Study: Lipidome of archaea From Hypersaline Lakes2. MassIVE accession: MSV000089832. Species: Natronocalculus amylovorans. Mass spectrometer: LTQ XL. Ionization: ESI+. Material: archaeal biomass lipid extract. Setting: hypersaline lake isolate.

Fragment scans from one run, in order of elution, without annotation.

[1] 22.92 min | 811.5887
- very strong, > 50 %: 246.876
- strong, 15–50 %: 520.724
- medium, 4–15 %: 519.997, 541.083
- weak, ≤ 4 %: 173.064, 247.982, 268.929, 469.076, 537.196, 538.268, 539.127, 549.226, 551.460, 655.309, 793.482, 794.455, 795.216, 809.286

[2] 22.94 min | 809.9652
- very strong, > 50 %: 357.138, 373.034, 653.142, 654.188, 733.323
- strong, 15–50 %: 210.886, 337.178, 339.248, 358.153, 374.130, 509.121, 527.068, 528.217, 537.222, 655.222, 734.274, 790.220, 793.174

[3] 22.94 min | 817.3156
- very strong, > 50 %: 543.031
- strong, 15–50 %: 268.937, 541.110, 544.084
- weak, ≤ 4 %: 176.977, 247.055, 269.910, 389.196, 406.231, 434.266, 451.214, 545.226, 663.277, 664.413, 797.267, 798.284, 799.257, 815.267

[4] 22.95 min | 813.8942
- very strong, > 50 %: 246.924
- strong, 15–50 %: 520.635, 541.014
- medium, 4–15 %: 268.965, 519.806, 543.210, 794.204, 794.972
- weak, ≤ 4 %: 173.049, 247.930, 518.978, 521.698, 542.296, 793.401

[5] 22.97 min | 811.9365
- very strong, > 50 %: 246.912
- strong, 15–50 %: 520.558
- medium, 4–15 %: 268.900, 519.284, 541.025
- weak, ≤ 4 %: 172.989, 247.996, 519.933, 537.262, 539.196, 792.238, 793.095, 794.152, 795.122, 809.369

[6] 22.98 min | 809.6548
- very strong, > 50 %: 247.041, 357.006, 373.080, 527.149, 653.143, 654.256
- strong, 15–50 %: 210.916, 337.245, 339.101, 509.236, 534.997, 537.350, 733.143, 734.230, 789.279, 790.314, 793.239, 807.336

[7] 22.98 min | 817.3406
- very strong, > 50 %: 268.975, 543.041
- strong, 15–50 %: 541.093, 544.072
- medium, 4–15 %: 176.912, 434.262, 542.352, 545.238, 815.203
- weak, ≤ 4 %: 246.986, 269.930, 406.241, 451.153, 661.379, 663.301, 797.107, 798.320, 799.244

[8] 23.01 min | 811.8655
- very strong, > 50 %: 246.957
- strong, 15–50 %: 541.088
- medium, 4–15 %: 247.939, 268.965, 520.048, 792.618
- weak, ≤ 4 %: 172.945, 176.948, 517.773, 520.804, 521.550, 537.161, 655.178, 659.278, 791.825, 793.334, 794.154

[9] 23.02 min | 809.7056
- very strong, > 50 %: 246.970
- strong, 15–50 %: 357.068, 373.141, 518.577, 527.135, 537.185, 653.202, 654.292, 733.184, 793.197
- medium, 4–15 %: 210.968, 337.312, 339.182, 509.173, 734.286, 789.268, 790.263, 791.164

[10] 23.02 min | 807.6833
- very strong, > 50 %: 373.037, 527.136, 653.156, 733.264
- strong, 15–50 %: 210.907, 246.966, 337.323, 339.180, 357.108, 374.094, 509.142, 528.066, 535.147, 654.269, 734.166, 789.179, 790.210
- medium, 4–15 %: 791.294

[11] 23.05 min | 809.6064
- very strong, > 50 %: 246.963
- strong, 15–50 %: 373.068, 527.096, 653.195, 790.676
- medium, 4–15 %: 210.890, 339.189, 357.226, 509.044, 518.169, 518.847, 537.347, 654.121, 733.253, 734.225, 789.208, 793.163, 807.334

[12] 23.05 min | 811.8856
- very strong, > 50 %: 247.000
- strong, 15–50 %: 541.083
- medium, 4–15 %: 247.910, 268.841, 518.703, 519.828, 520.751, 792.463, 793.356
- weak, ≤ 4 %: 173.035, 177.012, 517.772, 521.758, 537.268, 551.372, 659.371, 791.270, 794.218

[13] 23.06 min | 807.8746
- very strong, > 50 %: 246.966, 357.121, 373.022, 527.130, 653.194, 733.138
- strong, 15–50 %: 172.963, 210.925, 337.143, 339.262, 374.137, 509.146, 528.109, 535.294, 654.259, 734.266, 789.244, 790.207

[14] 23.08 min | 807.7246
- very strong, > 50 %: 246.987, 357.153, 373.098, 527.060, 653.177, 733.195
- strong, 15–50 %: 210.918, 337.208, 339.213, 374.128, 509.227, 528.058, 654.144, 734.227, 789.266, 790.299, 805.397
- medium, 4–15 %: 358.277

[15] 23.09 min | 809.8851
- very strong, > 50 %: 246.986
- strong, 15–50 %: 518.615
- medium, 4–15 %: 210.981, 247.981, 357.113, 373.058, 519.734, 527.189, 537.327, 653.184, 654.237, 733.167, 789.365, 790.402, 791.213, 793.198, 807.300
- weak, ≤ 4 %: 734.290

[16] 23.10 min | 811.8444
- very strong, > 50 %: 246.944, 540.961
- strong, 15–50 %: 268.998
- medium, 4–15 %: 248.001, 518.760, 520.667, 792.234, 793.052, 794.113
- weak, ≤ 4 %: 172.977, 176.979, 248.978, 469.173, 517.445, 518.076, 519.736, 537.262, 659.330

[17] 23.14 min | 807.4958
- very strong, > 50 %: 357.042, 373.148, 527.161, 653.240, 733.307
- strong, 15–50 %: 210.946, 246.984, 337.245, 339.164, 423.138, 509.276, 528.174, 654.278, 734.320, 789.338, 790.173, 805.231
- medium, 4–15 %: 358.182

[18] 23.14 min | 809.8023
- very strong, > 50 %: 246.895
- strong, 15–50 %: 790.917
- medium, 4–15 %: 247.918, 373.146, 518.166, 518.812, 537.303, 653.223
- weak, ≤ 4 %: 357.047, 517.291, 519.858, 527.142, 654.145, 733.288, 734.214, 789.385, 790.033, 793.103

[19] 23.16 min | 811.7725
- very strong, > 50 %: 246.942, 541.040
- strong, 15–50 %: 269.020
- medium, 4–15 %: 247.996, 518.628, 519.681, 520.686, 659.329, 792.560, 793.205
- weak, ≤ 4 %: 176.888, 248.977, 537.158, 539.325, 791.627, 794.168, 795.295, 809.300

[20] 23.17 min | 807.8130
- very strong, > 50 %: 246.936
- strong, 15–50 %: 357.151, 372.921, 518.711, 527.043, 653.121, 654.034, 733.198
- medium, 4–15 %: 172.901, 210.975, 337.193, 339.203, 373.965, 509.055, 528.110, 734.244, 789.219, 790.154

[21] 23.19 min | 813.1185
- very strong, > 50 %: 541.014
- strong, 15–50 %: 246.889, 268.918, 542.046
- medium, 4–15 %: 248.033, 520.643, 793.466, 794.434, 795.260
- weak, ≤ 4 %: 176.974, 249.083, 270.072, 519.617, 537.361, 543.229, 659.308, 660.378, 792.661

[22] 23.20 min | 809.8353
- very strong, > 50 %: 246.912
- strong, 15–50 %: 518.721
- medium, 4–15 %: 357.062, 373.014, 527.126, 653.148, 654.254, 733.292, 790.396, 791.265
- weak, ≤ 4 %: 211.060, 247.995, 509.246, 519.840, 537.329, 734.290, 791.958, 793.206

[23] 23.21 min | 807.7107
- very strong, > 50 %: 246.921, 653.213
- strong, 15–50 %: 210.957, 337.250, 357.239, 373.036, 509.156, 518.524, 527.054, 654.207, 733.266, 789.339
- medium, 4–15 %: 339.177, 374.093, 528.130, 535.255, 734.318, 790.248

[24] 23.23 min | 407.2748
- very strong, > 50 %: 360.178
- strong, 15–50 %: 361.187
- weak, ≤ 4 %: 362.178, 363.134, 388.904

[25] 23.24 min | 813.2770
- very strong, > 50 %: 541.030
- strong, 15–50 %: 246.925, 268.934, 542.077
- medium, 4–15 %: 520.584, 543.207, 795.163
- weak, ≤ 4 %: 176.890, 247.925, 269.997, 519.262, 523.141, 537.131, 539.220, 659.295, 793.158, 794.182, 796.276

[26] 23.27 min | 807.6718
- very strong, > 50 %: 246.979, 653.268
- strong, 15–50 %: 211.014, 357.094, 373.040, 509.159, 518.875, 527.088, 528.072, 733.272, 734.288, 789.274, 790.255
- medium, 4–15 %: 337.321, 339.123, 374.115, 535.070, 805.204

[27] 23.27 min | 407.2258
- very strong, > 50 %: 360.185
- strong, 15–50 %: 361.201
- weak, ≤ 4 %: 362.146, 363.201

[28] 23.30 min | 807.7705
- very strong, > 50 %: 246.963, 653.183
- strong, 15–50 %: 210.955, 357.120, 373.026, 509.112, 527.085, 654.310, 733.128, 789.041, 790.272
- medium, 4–15 %: 339.145, 373.999, 423.144, 528.165, 535.259, 734.186, 791.090

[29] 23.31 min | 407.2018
- very strong, > 50 %: 360.135
- strong, 15–50 %: 361.134
- medium, 4–15 %: 362.249, 407.199
- weak, ≤ 4 %: 389.008, 405.079

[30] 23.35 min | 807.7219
- very strong, > 50 %: 246.874, 653.201
- strong, 15–50 %: 210.989, 337.192, 339.156, 357.049, 372.999, 423.113, 509.176, 527.133, 528.170, 535.290, 654.160, 733.335, 734.340, 788.278, 789.294, 790.480

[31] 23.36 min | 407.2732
- very strong, > 50 %: 360.176
- strong, 15–50 %: 361.118
- weak, ≤ 4 %: 362.150, 388.967

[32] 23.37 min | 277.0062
- very strong, > 50 %: 217.051
- strong, 15–50 %: 199.102
- medium, 4–15 %: 163.129, 193.190
- weak, ≤ 4 %: 95.088, 204.907, 215.997, 233.276

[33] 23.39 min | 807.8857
- very strong, > 50 %: 247.010, 653.094
- strong, 15–50 %: 210.892, 339.221, 357.098, 373.044, 423.114, 509.129, 527.147, 654.176, 733.189, 734.171, 789.003, 790.256
- medium, 4–15 %: 435.057, 528.179, 535.211, 805.462

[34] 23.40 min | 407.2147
- very strong, > 50 %: 360.190
- strong, 15–50 %: 361.181
- weak, ≤ 4 %: 362.148, 388.997, 405.189

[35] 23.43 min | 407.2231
- very strong, > 50 %: 360.199
- strong, 15–50 %: 361.209
- weak, ≤ 4 %: 362.260, 405.174

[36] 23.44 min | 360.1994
- very strong, > 50 %: 343.208
- strong, 15–50 %: 300.987
- medium, 4–15 %: 262.772

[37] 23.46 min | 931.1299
- very strong, > 50 %: 341.120, 385.031, 679.246, 887.205
- strong, 15–50 %: 221.144, 264.891, 309.066, 353.058, 386.084, 396.951, 441.129, 485.122, 529.060, 572.929, 604.872, 649.005, 843.180, 888.018

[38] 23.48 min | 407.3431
- very strong, > 50 %: 360.180
- strong, 15–50 %: 361.138
- weak, ≤ 4 %: 362.122, 363.185, 389.059, 405.248

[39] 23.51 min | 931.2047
- very strong, > 50 %: 341.045, 385.055
- strong, 15–50 %: 221.045, 264.978, 308.969, 352.979, 397.034, 441.081, 485.072, 529.130, 573.170, 679.099, 799.255, 843.143, 887.182, 888.051
- medium, 4–15 %: 218.970, 693.046

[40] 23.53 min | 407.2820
- very strong, > 50 %: 360.123
- strong, 15–50 %: 361.189
- weak, ≤ 4 %: 362.255, 363.142, 389.037, 405.087

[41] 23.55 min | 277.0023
- very strong, > 50 %: 217.006
- medium, 4–15 %: 193.139, 199.092, 214.897, 231.048, 258.957
- weak, ≤ 4 %: 95.055

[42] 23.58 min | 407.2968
- very strong, > 50 %: 360.157
- strong, 15–50 %: 361.162
- medium, 4–15 %: 362.199
- weak, ≤ 4 %: 363.227, 389.078

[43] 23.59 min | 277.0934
- very strong, > 50 %: 216.949
- strong, 15–50 %: 259.045
- medium, 4–15 %: 214.790
- weak, ≤ 4 %: 199.128

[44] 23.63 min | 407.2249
- very strong, > 50 %: 360.116
- strong, 15–50 %: 361.208
- weak, ≤ 4 %: 362.271, 389.064, 405.007

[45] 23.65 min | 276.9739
- very strong, > 50 %: 216.992
- strong, 15–50 %: 258.982
- medium, 4–15 %: 198.790, 234.858
- weak, ≤ 4 %: 124.137, 179.121, 215.099

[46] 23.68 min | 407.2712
- very strong, > 50 %: 360.139
- strong, 15–50 %: 361.157
- medium, 4–15 %: 362.210
- weak, ≤ 4 %: 388.924

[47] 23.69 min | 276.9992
- very strong, > 50 %: 217.043
- medium, 4–15 %: 198.951
- weak, ≤ 4 %: 186.996, 234.036, 235.024, 259.040

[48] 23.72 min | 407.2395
- very strong, > 50 %: 360.106
- strong, 15–50 %: 361.113
- medium, 4–15 %: 362.217
- weak, ≤ 4 %: 342.154, 363.114, 389.024, 390.966, 404.990

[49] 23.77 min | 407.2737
- very strong, > 50 %: 360.157
- strong, 15–50 %: 361.196
- weak, ≤ 4 %: 362.119, 363.153, 391.146, 405.226

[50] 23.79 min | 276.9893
- very strong, > 50 %: 216.990
- strong, 15–50 %: 258.981
- medium, 4–15 %: 198.967, 234.992
- weak, ≤ 4 %: 205.054, 215.088, 215.885

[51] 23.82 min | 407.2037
- very strong, > 50 %: 360.113
- strong, 15–50 %: 361.151
- medium, 4–15 %: 362.166
- weak, ≤ 4 %: 388.907, 391.199, 405.120

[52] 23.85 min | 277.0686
- very strong, > 50 %: 216.988
- strong, 15–50 %: 199.032
- medium, 4–15 %: 193.030
- weak, ≤ 4 %: 164.164, 235.050, 259.062

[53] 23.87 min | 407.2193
- very strong, > 50 %: 360.111
- strong, 15–50 %: 361.169
- weak, ≤ 4 %: 342.269, 362.162, 389.086, 391.137

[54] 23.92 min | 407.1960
- very strong, > 50 %: 360.131
- strong, 15–50 %: 361.109
- medium, 4–15 %: 362.195
- weak, ≤ 4 %: 388.993, 391.195, 405.053

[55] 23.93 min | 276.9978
- very strong, > 50 %: 216.989
- medium, 4–15 %: 199.072, 216.049, 219.045, 259.065
- weak, ≤ 4 %: 94.956, 229.945, 233.006

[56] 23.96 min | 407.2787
- very strong, > 50 %: 360.129
- strong, 15–50 %: 361.167
- weak, ≤ 4 %: 342.105, 362.194, 363.152, 389.119, 391.140

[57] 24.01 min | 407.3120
- very strong, > 50 %: 360.174
- strong, 15–50 %: 361.205
- weak, ≤ 4 %: 362.223, 391.150

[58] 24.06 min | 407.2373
- very strong, > 50 %: 360.151
- strong, 15–50 %: 361.159
- weak, ≤ 4 %: 362.235, 363.273, 389.094, 391.274

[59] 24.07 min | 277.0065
- very strong, > 50 %: 217.067
- strong, 15–50 %: 199.036, 259.049
- medium, 4–15 %: 178.217, 214.807

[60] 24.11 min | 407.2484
- very strong, > 50 %: 360.105
- strong, 15–50 %: 361.194
- weak, ≤ 4 %: 362.132, 363.215, 388.969, 391.156, 405.005
